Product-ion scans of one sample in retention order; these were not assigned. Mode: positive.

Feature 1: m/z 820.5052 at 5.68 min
Large (over 15%) at m/z 89.008, 105.022, 106.025, 133.044, 177.080, 225.101, 251.120, 269.133, 329.177, 373.206, 477.275, 595.347, 699.409.
Small (up to 15%) at m/z 330.178.

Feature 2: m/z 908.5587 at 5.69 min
Large (over 15%) at m/z 89.007, 105.022, 131.046, 133.044, 177.079, 225.098, 251.118, 329.174, 330.177, 373.204, 477.271, 825.451, 908.558.
Small (up to 15%) at m/z 221.114.

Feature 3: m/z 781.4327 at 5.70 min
Large (over 15%) at m/z 781.432.
Small (up to 15%) at m/z 105.022, 106.027, 126.994, 133.043, 155.033, 171.030, 177.081, 215.061, 216.069, 228.957, 243.095, 251.117, 331.157.

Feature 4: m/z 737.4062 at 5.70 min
Large (over 15%) at m/z 737.405.
Small (up to 15%) at m/z 105.021, 106.024, 126.994, 133.045, 155.032, 171.028, 188.032, 199.065, 218.052, 228.956, 271.135, 287.130, 509.296.

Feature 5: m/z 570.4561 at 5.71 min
Large (over 15%) at m/z 89.008, 133.044, 177.078, 371.215, 372.219, 487.355.
Small (up to 15%) at m/z 134.046, 178.083, 221.112, 239.122, 283.155, 327.187, 488.358, 570.460.

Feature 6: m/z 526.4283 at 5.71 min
Large (over 15%) at m/z 89.007, 133.045, 177.079, 327.187.
Small (up to 15%) at m/z 104.943, 134.048, 178.085, 195.091, 221.112, 229.128, 239.127, 283.156, 328.190, 443.332.

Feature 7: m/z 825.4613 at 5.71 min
Large (over 15%) at m/z 825.459.
Small (up to 15%) at m/z 105.022, 106.025, 133.045, 215.060, 251.120, 262.080, 268.987, 269.134, 329.176, 330.179, 346.946, 519.258, 822.322.

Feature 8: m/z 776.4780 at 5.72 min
Large (over 15%) at m/z 105.021, 133.044, 177.078, 225.101, 251.122, 329.178, 551.321.
Small (up to 15%) at m/z 89.006, 228.958, 373.203, 477.270, 656.388, 693.385, 776.471.

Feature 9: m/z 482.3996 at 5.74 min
Large (over 15%) at m/z 89.007, 133.044, 177.078, 283.155, 399.301, 400.297.
Small (up to 15%) at m/z 90.010, 128.909, 134.048, 176.034, 239.128, 284.160, 299.040, 317.192.

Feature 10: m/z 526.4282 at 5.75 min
Large (over 15%) at m/z 89.007, 133.045, 177.078, 327.184, 443.330.
Small (up to 15%) at m/z 104.945, 138.025, 155.045, 162.015, 229.126, 268.978, 311.243, 361.182, 445.340.

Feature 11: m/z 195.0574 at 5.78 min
Large (over 15%) at m/z 110.024, 123.000, 138.026, 195.058.
Small (up to 15%) at m/z 68.986, 83.005, 108.992, 132.917, 139.031.

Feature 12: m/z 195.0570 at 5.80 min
Large (over 15%) at m/z 110.024, 122.998, 138.026, 195.058.
Small (up to 15%) at m/z 83.006, 108.992, 111.010, 139.028.

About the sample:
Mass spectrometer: impact HD
Preparation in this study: Cultures in diluted BHI, anaerobic, 48 h; extracted with 50% methanol-water; UltiMate 3000 UPLC, Kinetex C18 column (50x2.1 mm, 1.7 um), Maxis Impact Q-TOF, ESI positive mode.
Run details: treatment: coffee extract; time: 48 h; run type: medium control; setting: anaerobic; extract: 50% methanol-water; medium: diluted BHI
Project: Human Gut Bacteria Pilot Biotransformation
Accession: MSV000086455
